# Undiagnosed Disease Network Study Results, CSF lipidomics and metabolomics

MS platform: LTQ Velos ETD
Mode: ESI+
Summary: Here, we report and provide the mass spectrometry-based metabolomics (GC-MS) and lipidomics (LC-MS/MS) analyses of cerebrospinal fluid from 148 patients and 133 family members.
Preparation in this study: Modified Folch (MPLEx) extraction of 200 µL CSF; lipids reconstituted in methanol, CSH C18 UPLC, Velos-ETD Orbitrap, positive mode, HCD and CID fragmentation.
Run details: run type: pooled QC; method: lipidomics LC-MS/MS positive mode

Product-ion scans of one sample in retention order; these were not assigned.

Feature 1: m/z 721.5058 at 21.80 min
mz: [92.124, 133.086, 184.073, 193.824, 223.922, 445.031, 460.548, 462.065, 484.433, 641.369, 667.480, 669.523]
intensity: [21, 34, 100, 17, 19, 17, 19, 21, 19, 18, 57, 21]

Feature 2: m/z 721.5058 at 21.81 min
mz: [184.078, 464.327, 575.641, 595.341, 605.070, 607.098, 634.335, 636.480, 660.857, 661.578, 663.523, 665.331, 674.851, 685.510, 702.453, 703.552, 704.628, 712.909]
intensity: [15, 14, 11, 19, 17, 11, 11, 19, 11, 52, 61, 25, 20, 100, 18, 89, 65, 26]

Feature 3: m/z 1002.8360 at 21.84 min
mz: [189.031, 190.037, 245.094, 246.100, 401.209, 402.215, 701.679, 702.689]
intensity: [4, 2, 10, 10, 3, 22, 4, 100]

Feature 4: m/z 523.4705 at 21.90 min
mz: [97.108, 109.102, 111.109, 123.109, 125.082, 137.124, 151.161, 165.124, 193.208, 211.217, 221.220, 239.235, 267.324, 295.234]
intensity: [2, 15, 8, 24, 5, 20, 9, 5, 10, 100, 10, 93, 3, 3]

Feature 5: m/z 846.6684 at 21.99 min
mz: [125.002, 146.980, 184.073, 258.748, 275.970, 277.964, 283.265, 445.270, 447.286, 462.981, 491.318, 504.345, 505.353, 506.360, 605.546, 627.541, 680.297, 754.488]
intensity: [3, 7, 32, 3, 4, 5, 3, 5, 4, 3, 3, 100, 3, 41, 3, 5, 3, 3]

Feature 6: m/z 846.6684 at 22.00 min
mz: [184.024, 478.330, 504.297, 506.395, 528.299, 562.319, 762.734, 786.657, 787.619, 788.601, 810.586, 811.562, 812.682, 814.489, 827.627, 828.768]
intensity: [2, 2, 100, 28, 5, 5, 2, 4, 12, 36, 31, 16, 5, 15, 2, 8]

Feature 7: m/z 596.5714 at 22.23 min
mz: [276.138, 285.049, 311.309, 312.330, 338.405, 355.337, 358.283, 384.472, 467.305, 523.312, 536.652, 537.628, 538.593, 555.584, 560.240, 577.923, 578.610, 579.427]
intensity: [13, 15, 15, 18, 13, 22, 15, 14, 18, 34, 30, 34, 46, 14, 23, 56, 41, 100]

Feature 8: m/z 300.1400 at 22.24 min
mz: [125.169, 232.216, 240.097, 282.305, 283.231]
intensity: [2, 3, 4, 17, 100]

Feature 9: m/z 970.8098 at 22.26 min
mz: [182.032, 313.120, 314.126, 369.183, 370.189, 482.507, 558.213, 559.216, 614.276, 614.596, 615.280, 669.656, 670.341, 670.663, 671.342, 671.667, 914.750]
intensity: [4, 3, 9, 11, 12, 13, 19, 4, 47, 3, 13, 5, 28, 100, 9, 25, 2]

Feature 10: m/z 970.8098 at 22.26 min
mz: [614.313, 669.950, 670.613, 913.752, 914.708]
intensity: [8, 34, 100, 5, 23]

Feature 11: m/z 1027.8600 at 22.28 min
mz: [668.669, 669.653, 670.685, 773.595, 938.692, 967.494, 968.760, 969.835, 970.893, 991.810, 1009.780, 1011.238]
intensity: [8, 3, 2, 3, 2, 4, 77, 100, 37, 3, 2, 2]

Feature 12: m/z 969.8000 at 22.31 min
mz: [182.032, 313.119, 314.126, 369.182, 370.189, 481.500, 558.212, 613.597, 614.275, 615.281, 668.649, 669.657, 670.338]
intensity: [4, 3, 8, 9, 9, 12, 17, 2, 46, 3, 11, 100, 28]

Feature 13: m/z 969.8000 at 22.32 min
mz: [614.269, 668.920, 669.687, 670.334, 912.898, 913.748]
intensity: [7, 18, 100, 16, 3, 22]

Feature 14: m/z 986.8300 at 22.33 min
mz: [968.649, 969.847]
intensity: [3, 100]

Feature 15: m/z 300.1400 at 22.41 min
mz: [97.107, 114.155, 152.024, 158.117, 160.154, 200.174, 214.968, 226.281, 239.995, 241.123, 242.232, 246.151, 264.108, 265.104, 282.209, 283.293, 285.200, 291.342]
intensity: [3, 3, 6, 4, 7, 6, 5, 4, 11, 14, 5, 13, 3, 9, 79, 100, 10, 15]

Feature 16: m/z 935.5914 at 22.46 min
mz: [181.026, 245.094, 283.110, 313.120, 314.124, 369.183, 370.187, 447.288, 448.292, 557.208, 558.211, 579.382, 613.270, 614.274, 635.444, 636.448, 669.332, 670.337]
intensity: [9, 2, 3, 19, 2, 28, 4, 19, 3, 27, 5, 3, 55, 13, 100, 29, 30, 8]

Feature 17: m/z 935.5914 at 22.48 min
mz: [613.247, 635.427, 669.283, 879.472]
intensity: [11, 100, 26, 26]

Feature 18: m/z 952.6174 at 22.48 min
mz: [111.969, 114.871, 148.832, 165.818, 184.074, 248.032, 425.907, 447.081, 464.900, 581.346, 648.949, 649.702, 689.156, 791.164, 845.984, 867.355, 871.112, 900.960]
intensity: [58, 60, 55, 63, 100, 55, 58, 67, 56, 55, 77, 56, 64, 59, 55, 66, 63, 59]

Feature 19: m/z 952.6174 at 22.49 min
mz: [892.447, 905.697, 916.596, 934.959, 935.639]
intensity: [3, 2, 3, 7, 100]

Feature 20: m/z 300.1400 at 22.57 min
mz: [91.054, 106.106, 111.025, 160.833, 164.996, 202.239, 207.170, 215.017, 218.171, 229.271, 240.158, 241.028, 254.159, 257.926, 266.215, 272.284, 282.200, 283.345]
intensity: [8, 13, 14, 6, 8, 16, 7, 8, 16, 13, 35, 24, 21, 7, 9, 6, 32, 100]

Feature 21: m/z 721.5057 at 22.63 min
mz: [353.229, 483.233, 580.683, 603.422, 636.409, 661.462, 662.677, 663.629, 665.553, 670.796, 683.634, 685.658, 689.397, 702.679, 703.613, 704.525, 705.608, 721.516]
intensity: [1, 2, 2, 2, 5, 7, 2, 4, 3, 2, 2, 10, 2, 2, 9, 6, 2, 100]

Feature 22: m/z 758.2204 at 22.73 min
mz: [147.066, 149.045, 207.033, 221.085, 225.043, 239.095, 266.999, 281.051, 285.010, 299.062, 326.966, 341.018, 344.977, 355.070, 359.029, 415.037, 429.089, 475.003]
intensity: [26, 40, 12, 44, 17, 8, 8, 100, 8, 41, 12, 73, 10, 38, 29, 48, 15, 6]

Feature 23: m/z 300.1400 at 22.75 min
mz: [114.043, 168.146, 215.090, 223.091, 256.282, 281.221, 282.238, 283.256]
intensity: [3, 3, 3, 8, 4, 6, 56, 100]

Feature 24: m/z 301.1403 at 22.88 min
mz: [160.072, 170.977, 183.135, 196.176, 217.205, 240.305, 241.828, 243.069, 245.069, 256.181, 257.207, 259.218, 265.228, 272.925, 283.173, 284.125, 292.858, 301.136]
intensity: [2, 2, 2, 1, 2, 25, 4, 1, 9, 2, 2, 5, 2, 4, 10, 2, 2, 100]

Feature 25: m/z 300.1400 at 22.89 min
mz: [82.973, 131.966, 185.074, 189.213, 206.032, 209.059, 223.139, 225.264, 240.111, 244.148, 264.208, 270.301, 282.243, 283.318]
intensity: [5, 4, 3, 7, 5, 2, 3, 5, 24, 7, 6, 3, 73, 100]

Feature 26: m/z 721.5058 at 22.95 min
mz: [99.015, 122.865, 134.985, 151.081, 202.791, 244.759, 313.895, 353.693, 381.465, 390.812, 667.482, 704.367]
intensity: [14, 15, 14, 36, 15, 14, 20, 15, 16, 14, 100, 23]

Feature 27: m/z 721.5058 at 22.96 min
mz: [464.375, 469.189, 479.467, 636.613, 653.364, 660.528, 661.613, 663.415, 664.485, 665.401, 676.651, 683.012, 684.877, 685.568, 698.600, 702.758, 703.641, 704.605]
intensity: [23, 28, 15, 25, 15, 14, 48, 45, 17, 23, 13, 13, 15, 100, 15, 58, 95, 76]

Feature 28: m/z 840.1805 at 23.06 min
mz: [146.982, 162.143, 184.073, 283.261, 481.656, 482.659, 634.584, 635.591, 654.610, 656.550, 656.641, 657.569, 736.085, 763.526, 774.540, 775.540, 780.623, 782.130]
intensity: [45, 9, 9, 4, 100, 5, 17, 4, 6, 18, 10, 7, 13, 3, 6, 8, 6, 35]

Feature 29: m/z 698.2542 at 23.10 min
mz: [147.066, 149.045, 167.056, 207.033, 209.012, 221.085, 225.043, 239.095, 281.051, 295.103, 299.062, 341.018, 355.071, 369.122]
intensity: [22, 36, 2, 32, 4, 100, 45, 18, 47, 24, 19, 3, 8, 9]

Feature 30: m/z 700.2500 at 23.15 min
mz: [147.065, 149.045, 207.032, 209.029, 221.084, 222.085, 223.081, 225.043, 226.043, 227.039, 239.095, 281.051, 282.051, 283.048, 295.103, 296.104, 297.101, 299.061]
intensity: [27, 45, 34, 11, 100, 26, 35, 46, 11, 13, 21, 36, 16, 20, 22, 10, 15, 17]

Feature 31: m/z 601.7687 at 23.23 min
mz: [282.279, 283.282, 301.296]
intensity: [100, 5, 24]

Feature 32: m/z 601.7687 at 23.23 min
mz: [282.275, 283.211, 301.278]
intensity: [100, 6, 18]

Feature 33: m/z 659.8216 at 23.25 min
mz: [336.202, 337.293, 379.266, 547.230, 548.299, 599.563, 600.465, 601.541, 624.304, 641.730, 642.487, 651.102]
intensity: [100, 9, 2, 21, 3, 3, 2, 3, 3, 6, 12, 8]

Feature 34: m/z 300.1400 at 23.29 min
mz: [89.989, 147.153, 150.900, 155.035, 168.174, 177.932, 186.176, 197.184, 199.184, 200.250, 207.193, 230.026, 240.876, 245.063, 260.093, 272.038, 283.255]
intensity: [3, 20, 15, 15, 10, 2, 10, 12, 10, 14, 7, 3, 34, 27, 5, 10, 100]

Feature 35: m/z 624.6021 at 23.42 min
mz: [201.245, 313.352, 314.299, 353.353, 368.326, 373.662, 383.351, 384.374, 386.398, 564.311, 565.472, 566.696, 568.473, 593.931, 596.297, 606.482, 607.633, 615.821]
intensity: [25, 54, 35, 32, 36, 54, 66, 50, 25, 68, 29, 34, 71, 36, 67, 70, 52, 100]

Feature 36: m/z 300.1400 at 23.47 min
mz: [97.124, 153.155, 168.208, 199.067, 212.033, 232.176, 240.175, 241.200, 242.006, 245.216, 258.092, 268.117, 282.285, 288.202]
intensity: [22, 9, 13, 5, 27, 12, 12, 31, 6, 8, 11, 7, 100, 13]

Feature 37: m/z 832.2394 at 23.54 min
mz: [147.066, 149.045, 207.032, 221.084, 225.043, 239.095, 266.999, 281.051, 285.010, 299.062, 326.965, 341.018, 344.977, 355.070, 359.029, 400.985, 415.037, 429.089]
intensity: [16, 24, 10, 54, 13, 10, 15, 58, 15, 23, 8, 30, 6, 100, 12, 15, 23, 6]

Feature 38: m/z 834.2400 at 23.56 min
mz: [147.066, 149.045, 184.073, 221.084, 222.085, 223.080, 225.043, 266.999, 281.051, 282.051, 283.049, 299.062, 341.017, 355.070, 356.070, 357.068, 415.035, 417.035]
intensity: [8, 17, 100, 28, 8, 8, 8, 8, 28, 11, 11, 12, 10, 39, 21, 24, 7, 7]

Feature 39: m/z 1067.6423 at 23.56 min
mz: [843.395, 899.457, 955.518, 1011.581, 1067.630]
intensity: [4, 21, 100, 18, 6]

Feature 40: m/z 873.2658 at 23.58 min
mz: [108.090, 179.897, 184.073, 192.981, 218.005, 250.995, 291.910, 309.277, 345.801, 672.894, 756.683, 826.607, 837.472]
intensity: [13, 15, 100, 14, 16, 16, 15, 15, 17, 15, 14, 54, 24]

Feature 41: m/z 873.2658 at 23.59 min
mz: [572.860, 575.596, 788.686, 789.747, 812.667, 813.698, 814.680, 815.609, 826.735, 827.630, 831.118, 837.467, 838.569, 854.961, 855.652, 856.623, 864.033, 864.973]
intensity: [14, 13, 52, 27, 32, 61, 29, 32, 33, 15, 13, 50, 54, 67, 100, 44, 17, 14]

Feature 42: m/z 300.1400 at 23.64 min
mz: [106.082, 109.116, 152.106, 168.189, 199.132, 207.180, 216.106, 217.921, 232.259, 240.865, 245.203, 264.937, 282.268, 283.269]
intensity: [10, 7, 14, 12, 10, 10, 5, 8, 5, 7, 15, 11, 46, 100]

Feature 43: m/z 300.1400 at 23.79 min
mz: [154.093, 177.193, 240.182, 241.240, 245.048, 259.206, 263.205, 272.232, 281.295, 282.107, 283.299]
intensity: [10, 10, 11, 4, 9, 3, 23, 13, 4, 21, 100]

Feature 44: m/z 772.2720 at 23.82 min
mz: [96.994, 147.066, 149.045, 207.032, 221.084, 225.043, 239.095, 239.860, 274.101, 281.052, 295.102, 295.202, 299.062, 355.071, 369.123, 479.951, 487.531, 747.568]
intensity: [4, 22, 27, 27, 100, 38, 17, 4, 5, 37, 23, 5, 18, 7, 6, 4, 6, 4]

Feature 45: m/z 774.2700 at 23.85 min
mz: [147.066, 149.045, 207.033, 208.032, 209.029, 221.084, 222.085, 223.081, 225.043, 226.043, 227.039, 239.095, 281.051, 282.052, 283.048, 295.103, 297.100, 299.062]
intensity: [24, 40, 25, 8, 8, 100, 26, 22, 39, 9, 8, 17, 36, 13, 17, 18, 8, 15]

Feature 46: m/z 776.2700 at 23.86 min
mz: [147.065, 149.045, 151.041, 207.032, 209.029, 221.084, 222.085, 223.081, 224.082, 225.043, 226.043, 227.039, 239.095, 281.051, 282.051, 283.048, 297.100, 301.060]
intensity: [32, 55, 19, 35, 22, 100, 50, 75, 17, 45, 16, 28, 18, 29, 20, 32, 23, 14]

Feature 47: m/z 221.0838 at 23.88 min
mz: [72.998, 90.942, 97.104, 133.046, 144.974, 151.109, 153.105, 159.993, 161.131, 162.116, 163.182, 165.054, 177.095, 179.957, 193.152, 203.119, 205.138, 207.123]
intensity: [36, 3, 4, 9, 3, 3, 2, 9, 13, 15, 2, 100, 5, 8, 30, 31, 4, 4]

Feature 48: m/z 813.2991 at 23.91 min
mz: [184.037, 632.708, 650.702, 651.689, 683.689, 728.072, 753.534, 754.662, 755.641, 767.129, 770.590, 771.729, 777.152, 777.910, 778.678, 794.729, 795.703, 796.506]
intensity: [46, 11, 23, 59, 12, 12, 34, 30, 34, 36, 15, 25, 33, 17, 12, 61, 100, 32]

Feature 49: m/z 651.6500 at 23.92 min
mz: [143.168, 155.033, 159.161, 169.164, 171.098, 183.122, 185.153, 199.220, 201.161, 267.095, 341.274, 367.173, 591.440, 592.995, 593.607, 595.245, 633.626, 634.616]
intensity: [5, 4, 5, 6, 6, 6, 6, 4, 4, 6, 46, 6, 6, 6, 100, 5, 36, 6]

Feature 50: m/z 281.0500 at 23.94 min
mz: [149.023, 150.027, 265.020, 281.051]
intensity: [1, 1, 1, 100]

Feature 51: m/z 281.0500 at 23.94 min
mz: [121.127, 135.127, 149.009, 149.937, 151.052, 155.117, 156.127, 168.027, 169.207, 205.038, 206.103, 207.114, 220.056, 222.038, 239.180, 245.295, 263.258, 264.322]
intensity: [9, 12, 9, 20, 27, 8, 7, 10, 11, 31, 90, 100, 7, 13, 15, 35, 96, 8]

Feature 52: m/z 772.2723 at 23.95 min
mz: [147.066, 149.045, 167.055, 207.033, 209.012, 221.085, 225.043, 239.095, 281.051, 295.103, 299.062, 341.018, 355.070, 369.122]
intensity: [20, 32, 3, 28, 4, 100, 38, 18, 41, 24, 16, 3, 10, 9]

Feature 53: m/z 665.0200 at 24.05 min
mz: [344.731, 532.393, 551.313, 552.291, 607.489, 608.393, 609.347, 629.492, 646.575, 647.507, 648.585]
intensity: [42, 3, 3, 8, 12, 77, 5, 100, 57, 56, 2]

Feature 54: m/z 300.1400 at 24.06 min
mz: [111.014, 167.995, 170.180, 175.207, 207.170, 228.139, 240.144, 241.087, 242.063, 245.176, 282.217, 283.229]
intensity: [13, 35, 7, 23, 24, 11, 38, 32, 22, 59, 100, 73]

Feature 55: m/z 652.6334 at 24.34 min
mz: [92.082, 95.085, 104.911, 203.107, 246.991, 441.156, 506.658, 649.747]
intensity: [71, 100, 64, 63, 60, 67, 68, 82]

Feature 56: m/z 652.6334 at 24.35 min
mz: [206.903, 310.339, 332.694, 337.297, 367.332, 368.395, 386.293, 513.015, 525.203, 592.447, 594.569, 596.273, 614.048, 616.413, 617.041, 634.547, 635.523, 644.188]
intensity: [7, 12, 7, 8, 10, 8, 7, 13, 6, 30, 32, 23, 7, 20, 7, 80, 100, 13]

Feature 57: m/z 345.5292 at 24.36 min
mz: [186.118, 197.116, 203.249, 205.100, 285.042, 286.069, 287.074, 299.289, 301.152, 302.237, 303.220, 304.199, 304.958, 309.171, 313.242, 327.302, 328.188, 331.181]
intensity: [14, 3, 5, 5, 13, 9, 13, 4, 9, 8, 5, 11, 3, 14, 5, 100, 24, 3]

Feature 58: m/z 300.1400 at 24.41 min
mz: [90.097, 150.084, 171.200, 199.135, 203.184, 213.001, 226.257, 241.161, 244.768, 248.084, 253.095, 254.040, 267.015, 281.191, 283.320]
intensity: [12, 6, 4, 9, 11, 6, 16, 5, 15, 13, 11, 7, 4, 16, 100]

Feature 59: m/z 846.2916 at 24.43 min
mz: [147.066, 149.045, 167.056, 207.032, 209.012, 221.084, 225.043, 239.095, 266.999, 281.051, 285.010, 295.103, 299.062, 341.018, 355.070, 369.122]
intensity: [20, 33, 2, 31, 4, 100, 43, 19, 2, 43, 2, 21, 16, 3, 11, 7]

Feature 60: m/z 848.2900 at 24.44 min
mz: [147.066, 149.045, 207.032, 209.028, 221.084, 222.085, 223.081, 225.043, 226.043, 227.039, 239.095, 281.051, 282.051, 283.048, 295.103, 297.101, 299.062, 355.070]
intensity: [23, 37, 32, 7, 100, 25, 23, 43, 9, 8, 17, 35, 14, 13, 18, 7, 14, 8]

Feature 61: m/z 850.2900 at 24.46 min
mz: [147.066, 149.045, 207.033, 208.032, 209.029, 221.084, 222.085, 223.081, 225.043, 226.043, 227.039, 239.095, 281.051, 282.052, 283.048, 295.103, 297.101, 301.059]
intensity: [26, 39, 32, 11, 17, 100, 35, 52, 36, 15, 23, 15, 31, 18, 27, 11, 15, 11]

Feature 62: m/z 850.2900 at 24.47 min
mz: [207.043, 209.035, 221.095, 222.153, 223.077, 281.047, 283.094, 295.090, 296.061, 297.045, 298.079, 369.107, 370.112, 371.101, 372.124, 373.103, 832.178, 833.267]
intensity: [21, 20, 90, 43, 66, 18, 20, 57, 49, 73, 27, 57, 51, 100, 43, 28, 17, 68]

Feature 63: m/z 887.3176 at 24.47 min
mz: [191.995, 220.028, 222.215, 250.069, 353.736, 426.514, 439.295, 455.434, 534.136, 539.179, 705.086, 780.311, 796.587, 797.583, 868.616, 869.617]
intensity: [3, 2, 2, 3, 3, 3, 2, 3, 2, 2, 2, 2, 7, 4, 100, 73]

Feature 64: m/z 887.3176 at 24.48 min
mz: [796.549, 797.579, 827.571, 829.239, 851.526, 868.585, 869.618, 870.596]
intensity: [6, 7, 7, 5, 10, 81, 100, 7]

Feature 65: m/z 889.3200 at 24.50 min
mz: [107.019, 291.918, 305.364, 423.379, 528.259, 641.052, 870.614, 871.622, 884.677]
intensity: [9, 8, 12, 9, 9, 10, 100, 24, 10]

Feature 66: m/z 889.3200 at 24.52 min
mz: [633.657, 746.823, 797.440, 802.121, 804.460, 815.585, 828.635, 829.565, 830.411, 831.519, 846.561, 851.800, 853.133, 857.326, 870.099, 870.743, 871.610, 872.759]
intensity: [10, 9, 13, 11, 17, 20, 10, 10, 14, 21, 10, 14, 16, 12, 17, 100, 72, 16]

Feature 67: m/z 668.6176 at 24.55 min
mz: [156.111, 269.196, 283.328, 297.332, 311.230, 325.273, 384.339, 412.330, 440.383, 650.607, 651.493, 668.608]
intensity: [3, 29, 1, 10, 2, 40, 49, 15, 66, 8, 2, 100]

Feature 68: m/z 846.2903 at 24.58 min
mz: [147.066, 149.045, 167.056, 207.032, 209.011, 221.084, 225.043, 239.095, 281.051, 295.103, 299.062, 341.018, 355.070, 369.121]
intensity: [21, 32, 2, 33, 4, 100, 43, 18, 41, 21, 17, 3, 10, 6]

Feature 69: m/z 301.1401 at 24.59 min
mz: [148.969, 169.051, 171.108, 209.216, 214.958, 227.148, 240.254, 241.030, 245.182, 255.167, 263.220, 273.251, 283.184, 284.228, 301.143]
intensity: [1, 2, 2, 1, 2, 4, 25, 5, 4, 3, 2, 2, 6, 3, 100]

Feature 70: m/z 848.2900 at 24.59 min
mz: [147.066, 149.045, 167.056, 207.033, 221.084, 222.085, 223.082, 225.043, 226.045, 227.038, 239.095, 281.051, 282.051, 283.049, 295.102, 296.107, 299.062, 355.059]
intensity: [31, 48, 6, 40, 100, 29, 19, 48, 10, 6, 14, 40, 14, 16, 17, 8, 18, 5]

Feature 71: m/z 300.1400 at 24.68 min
mz: [107.015, 123.098, 151.033, 171.016, 240.213, 245.131, 254.193, 258.186, 269.305, 272.198, 281.037, 282.177, 283.215, 284.025, 285.348]
intensity: [28, 25, 7, 24, 30, 53, 21, 39, 38, 37, 10, 81, 100, 11, 7]

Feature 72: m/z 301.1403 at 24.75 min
mz: [106.065]
intensity: [100]

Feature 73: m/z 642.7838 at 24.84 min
mz: [137.112, 138.179, 249.283, 267.218, 268.270, 323.383, 642.781]
intensity: [1, 1, 2, 8, 1, 1, 100]

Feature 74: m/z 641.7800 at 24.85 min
mz: [137.068, 151.077, 154.191, 249.251, 267.201, 300.338, 323.327]
intensity: [12, 6, 7, 25, 100, 17, 6]
